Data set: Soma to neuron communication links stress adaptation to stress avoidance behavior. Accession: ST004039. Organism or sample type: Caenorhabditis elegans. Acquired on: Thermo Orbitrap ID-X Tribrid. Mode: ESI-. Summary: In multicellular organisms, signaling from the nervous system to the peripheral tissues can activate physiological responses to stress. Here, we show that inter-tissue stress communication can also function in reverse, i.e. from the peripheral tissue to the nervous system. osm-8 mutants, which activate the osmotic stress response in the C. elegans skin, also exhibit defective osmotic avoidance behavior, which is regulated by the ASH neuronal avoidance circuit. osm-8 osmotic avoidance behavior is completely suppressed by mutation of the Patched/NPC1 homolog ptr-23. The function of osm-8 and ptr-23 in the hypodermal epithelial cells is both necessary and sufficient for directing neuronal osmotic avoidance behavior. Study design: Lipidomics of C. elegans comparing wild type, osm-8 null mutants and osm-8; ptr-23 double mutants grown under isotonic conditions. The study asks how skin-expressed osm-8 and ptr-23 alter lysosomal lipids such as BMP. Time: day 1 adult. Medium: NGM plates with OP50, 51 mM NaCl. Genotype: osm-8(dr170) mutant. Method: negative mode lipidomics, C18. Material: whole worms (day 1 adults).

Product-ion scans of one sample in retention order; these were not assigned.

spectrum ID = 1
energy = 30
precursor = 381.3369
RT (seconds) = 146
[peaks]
(59.0138 27)
(217.0043 54)
(311.1284 20)
(381.3423 100)
END

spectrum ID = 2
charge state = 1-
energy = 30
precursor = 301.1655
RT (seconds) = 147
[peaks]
(59.0139 100)
(80.1666 22)
(87.0087 33)
(138.4054 22)
(301.1627 90)
END

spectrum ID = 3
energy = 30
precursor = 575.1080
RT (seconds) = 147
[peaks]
(64.9716 60)
(67.0411 64)
(97.0668 72)
(113.0612 81)
(143.0719 64)
(203.1216 69)
(284.9756 73)
(353.0399 100)
END

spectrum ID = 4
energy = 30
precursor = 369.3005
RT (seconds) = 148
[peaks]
(59.0139 41)
(97.9346 21)
(204.9290 21)
(227.0863 24)
(334.8038 22)
(369.3058 100)
END

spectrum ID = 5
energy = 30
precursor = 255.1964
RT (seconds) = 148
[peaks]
(160.1220 5)
(255.1963 100)
END

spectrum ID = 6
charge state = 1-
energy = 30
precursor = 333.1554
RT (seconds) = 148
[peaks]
(59.0138 100)
(87.0090 35)
(333.1526 63)
END

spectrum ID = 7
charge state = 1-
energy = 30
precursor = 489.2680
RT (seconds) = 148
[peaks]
(54.9040 22)
(59.0138 56)
(61.9884 20)
(80.9653 56)
(283.1118 56)
(489.2676 100)
END

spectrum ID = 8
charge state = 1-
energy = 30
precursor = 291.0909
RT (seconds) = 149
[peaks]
(59.0138 100)
(143.1236 62)
(188.1848 60)
(291.0889 97)
END

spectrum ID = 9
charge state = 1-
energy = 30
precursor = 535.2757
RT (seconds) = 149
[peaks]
(61.9883 100)
(97.0660 82)
(130.2621 71)
(228.4063 72)
(362.2460 71)
(382.5958 67)
END

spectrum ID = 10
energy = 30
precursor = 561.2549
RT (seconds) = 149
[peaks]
(117.3988 96)
(189.8547 81)
(279.2342 100)
(377.1392 80)
END

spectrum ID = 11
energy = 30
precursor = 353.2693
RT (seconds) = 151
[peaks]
(59.0138 85)
(125.0733 48)
(151.0879 52)
(175.8212 50)
(271.2290 44)
(276.9585 46)
(353.2666 100)
END

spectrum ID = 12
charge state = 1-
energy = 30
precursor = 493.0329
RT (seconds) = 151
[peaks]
(59.0139 97)
(61.9884 41)
(97.0653 34)
(204.1451 33)
(284.9754 66)
(433.0140 100)
END

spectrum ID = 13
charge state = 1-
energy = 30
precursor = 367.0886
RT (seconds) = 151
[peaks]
(101.8673 4)
(351.0591 11)
(367.0893 100)
END

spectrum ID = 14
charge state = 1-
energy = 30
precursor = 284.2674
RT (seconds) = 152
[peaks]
(51.4024 8)
(52.8215 8)
(59.0135 10)
(226.4037 8)
(284.2668 100)
END

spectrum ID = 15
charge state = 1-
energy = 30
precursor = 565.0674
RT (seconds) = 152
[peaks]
(61.9883 100)
(72.0903 63)
(87.0089 67)
(460.6683 77)
END

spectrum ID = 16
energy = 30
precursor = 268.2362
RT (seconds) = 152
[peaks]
(96.0887 40)
(125.3794 42)
(238.6257 50)
(268.2370 100)
END

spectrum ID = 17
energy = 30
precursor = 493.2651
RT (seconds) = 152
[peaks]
(59.0140 75)
(61.9882 47)
(68.9079 31)
(117.9848 32)
(121.0289 35)
(325.8326 34)
(433.0114 100)
END

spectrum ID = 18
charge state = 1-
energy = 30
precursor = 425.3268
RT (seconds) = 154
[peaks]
(61.9884 100)
(103.0851 66)
(121.1407 61)
(144.1386 61)
(425.3246 90)
END

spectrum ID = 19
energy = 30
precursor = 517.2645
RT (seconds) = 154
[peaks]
(59.0140 100)
(132.9246 35)
(334.2284 33)
(506.8251 32)
END

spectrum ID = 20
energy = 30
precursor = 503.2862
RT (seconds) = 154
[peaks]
(59.0139 100)
(75.4190 32)
(110.3055 30)
(132.2879 31)
(247.7388 37)
END

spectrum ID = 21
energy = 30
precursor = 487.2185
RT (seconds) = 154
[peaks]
(59.0139 100)
(112.9858 47)
(177.0957 67)
(209.8584 42)
(459.6587 45)
END

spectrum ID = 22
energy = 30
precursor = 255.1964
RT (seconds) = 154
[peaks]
(53.0799 7)
(255.1962 100)
END

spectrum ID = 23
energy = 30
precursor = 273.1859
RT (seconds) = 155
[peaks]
(59.0139 100)
(87.0093 34)
(111.0817 23)
(213.0771 94)
(273.1819 26)
END

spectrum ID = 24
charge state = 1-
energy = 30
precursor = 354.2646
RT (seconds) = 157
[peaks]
(52.7203 47)
(59.0139 100)
(92.2670 51)
(149.9722 53)
(195.0498 47)
END

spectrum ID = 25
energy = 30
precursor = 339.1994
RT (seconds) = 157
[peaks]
(154.1594 26)
(339.2027 100)
END

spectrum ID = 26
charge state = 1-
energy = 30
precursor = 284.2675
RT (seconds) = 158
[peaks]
(59.0137 14)
(210.9032 10)
(284.2671 100)
END

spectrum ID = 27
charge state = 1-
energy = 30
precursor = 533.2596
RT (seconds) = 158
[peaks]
(59.0140 100)
(166.7630 71)
(335.5167 79)
END

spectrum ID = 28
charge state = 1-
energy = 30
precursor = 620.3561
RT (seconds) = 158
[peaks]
(113.0246 77)
(145.0510 100)
(151.1504 33)
(195.8132 37)
(224.1787 37)
(264.1420 40)
(267.2351 82)
(496.1182 47)
(570.3229 40)
END

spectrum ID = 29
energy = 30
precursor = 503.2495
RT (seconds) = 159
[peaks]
(59.0139 100)
(62.5747 57)
(87.2244 50)
(103.2024 45)
(222.2702 49)
(228.4372 65)
END

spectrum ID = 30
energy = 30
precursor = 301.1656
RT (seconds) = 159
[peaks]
(59.0137 100)
(62.1333 22)
(87.0090 25)
(122.3068 20)
(301.1624 76)
END

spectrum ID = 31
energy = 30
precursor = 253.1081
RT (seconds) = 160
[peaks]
(55.7095 26)
(92.1437 24)
(129.0117 25)
(140.6273 27)
(156.5698 23)
(209.1562 100)
END

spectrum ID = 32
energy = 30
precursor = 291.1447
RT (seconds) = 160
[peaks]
(55.9690 94)
(71.7850 83)
(78.8249 86)
(144.3898 90)
(194.0525 95)
(213.3551 100)
END

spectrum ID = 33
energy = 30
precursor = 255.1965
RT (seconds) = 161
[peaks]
(255.1238 2)
(255.1611 1)
(255.1966 14)
(255.2325 100)
(255.2598 1)
END

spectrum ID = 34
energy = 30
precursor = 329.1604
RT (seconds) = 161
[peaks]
(59.0139 100)
(87.0088 28)
(87.9778 22)
(143.0714 54)
(329.1626 63)
END

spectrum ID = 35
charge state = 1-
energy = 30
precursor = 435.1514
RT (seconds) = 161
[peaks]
(100.0661 5)
(113.0612 7)
(291.8732 5)
(419.1180 7)
(435.1527 100)
END

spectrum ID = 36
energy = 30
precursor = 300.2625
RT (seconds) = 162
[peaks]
(52.3691 11)
(53.2593 10)
(57.7778 11)
(59.0139 29)
(70.3864 11)
(86.5930 12)
(111.4742 13)
(114.7734 10)
(159.5439 12)
(300.2625 100)
END

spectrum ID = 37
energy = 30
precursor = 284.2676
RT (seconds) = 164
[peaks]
(59.0135 7)
(87.1111 7)
(284.2673 100)
END

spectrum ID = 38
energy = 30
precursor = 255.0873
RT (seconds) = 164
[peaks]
(173.0445 100)
(255.0889 88)
END

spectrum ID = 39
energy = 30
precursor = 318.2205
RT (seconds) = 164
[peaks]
(59.0138 100)
(235.9747 45)
END

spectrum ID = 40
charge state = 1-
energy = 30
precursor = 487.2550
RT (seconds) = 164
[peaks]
(59.0140 100)
(63.9624 39)
(87.0086 47)
(177.0958 74)
(278.9121 31)
(324.9263 33)
(427.0603 35)
END

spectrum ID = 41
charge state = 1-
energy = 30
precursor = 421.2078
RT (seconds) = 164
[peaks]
(57.0347 100)
(78.8090 55)
(81.4631 59)
(120.0563 64)
(146.3673 54)
(186.5687 51)
END

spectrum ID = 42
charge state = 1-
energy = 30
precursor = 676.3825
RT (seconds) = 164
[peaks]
(115.0405 100)
(159.9184 32)
(279.2333 49)
(607.3877 29)
END

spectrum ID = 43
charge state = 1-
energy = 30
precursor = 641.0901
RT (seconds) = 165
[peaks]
(94.9968 46)
(241.0001 39)
(284.9746 100)
(466.2453 39)
END

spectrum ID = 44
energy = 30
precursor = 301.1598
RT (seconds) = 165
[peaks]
(59.0138 32)
(87.0091 9)
(301.1636 100)
END

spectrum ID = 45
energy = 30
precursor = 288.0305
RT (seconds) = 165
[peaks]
(59.0138 100)
(203.9730 11)
(227.9744 15)
END

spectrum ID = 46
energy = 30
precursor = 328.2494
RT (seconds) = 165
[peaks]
(73.9834 98)
(82.0945 89)
(94.9106 95)
(118.8941 100)
END

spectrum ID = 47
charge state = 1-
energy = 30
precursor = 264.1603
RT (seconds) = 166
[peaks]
(66.3545 13)
(66.4815 15)
(67.7405 14)
(78.2879 14)
(86.8034 14)
(89.2867 14)
(146.5277 11)
(150.2818 12)
(218.5567 15)
(264.1595 100)
END

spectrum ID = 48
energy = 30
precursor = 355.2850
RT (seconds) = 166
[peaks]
(59.0139 64)
(87.0090 34)
(253.2276 30)
(355.2880 100)
END

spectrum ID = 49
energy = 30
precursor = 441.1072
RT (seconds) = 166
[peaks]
(59.0138 26)
(64.9158 13)
(328.3023 16)
(340.2268 16)
(383.2161 19)
(396.2994 100)
(397.3040 29)
(425.0776 54)
END

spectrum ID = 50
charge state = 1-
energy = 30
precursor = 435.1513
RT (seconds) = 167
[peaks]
(59.0138 6)
(79.9440 2)
(83.0630 2)
(96.8954 2)
(99.0452 3)
(169.9516 2)
(351.0596 3)
(359.3846 2)
(386.2685 2)
(419.1202 3)
(435.1516 100)
END

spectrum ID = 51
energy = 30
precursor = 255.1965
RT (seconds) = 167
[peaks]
(211.1343 9)
(255.1968 100)
END

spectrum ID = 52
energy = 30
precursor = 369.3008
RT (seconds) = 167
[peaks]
(59.0138 41)
(112.9469 19)
(150.1810 20)
(334.0937 22)
(362.0445 19)
(369.3050 100)
END

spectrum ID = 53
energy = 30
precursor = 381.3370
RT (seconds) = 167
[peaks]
(57.0405 15)
(59.0136 13)
(121.0290 15)
(162.9536 15)
(217.0035 36)
(232.1222 13)
(275.8482 14)
(291.9365 14)
(381.3405 100)
END

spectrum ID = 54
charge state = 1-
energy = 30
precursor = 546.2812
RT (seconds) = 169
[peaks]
(61.9884 14)
(267.2331 100)
(464.2815 20)
(477.2894 12)
END

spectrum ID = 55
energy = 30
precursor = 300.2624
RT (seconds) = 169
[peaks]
(59.0139 25)
(127.1307 10)
(217.0721 76)
(285.1347 61)
(300.2626 100)
END

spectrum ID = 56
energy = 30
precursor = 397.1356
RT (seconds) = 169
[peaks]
(59.0137 11)
(75.9073 10)
(208.0738 10)
(225.0079 100)
(329.9635 10)
END

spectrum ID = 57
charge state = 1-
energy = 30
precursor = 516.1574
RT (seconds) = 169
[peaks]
(57.2183 16)
(61.9883 100)
(98.9568 13)
(118.5247 17)
(330.1438 15)
END

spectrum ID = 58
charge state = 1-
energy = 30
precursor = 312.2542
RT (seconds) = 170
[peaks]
(59.0138 88)
(70.0297 100)
(91.0232 37)
(223.2061 85)
END

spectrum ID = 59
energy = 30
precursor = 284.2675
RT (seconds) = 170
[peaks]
(53.0305 8)
(99.0731 9)
(121.0299 9)
(145.0293 9)
(284.2676 100)
END

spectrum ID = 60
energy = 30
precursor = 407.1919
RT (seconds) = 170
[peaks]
(55.5258 95)
(57.0351 100)
(60.4784 94)
(115.3477 89)
(115.4625 86)
(148.8265 92)
(407.1872 92)
END

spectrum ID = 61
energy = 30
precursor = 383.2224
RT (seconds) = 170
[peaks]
(59.0137 73)
(121.1244 45)
(383.2257 100)
END

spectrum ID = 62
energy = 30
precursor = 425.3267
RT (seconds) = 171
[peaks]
(50.0789 32)
(108.0028 38)
(121.0300 38)
(204.1817 31)
(425.3307 100)
END

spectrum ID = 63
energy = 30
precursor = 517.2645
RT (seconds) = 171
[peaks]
(59.0139 86)
(61.9883 100)
(215.0950 53)
(219.2404 45)
(419.8737 48)
(431.2590 45)
END
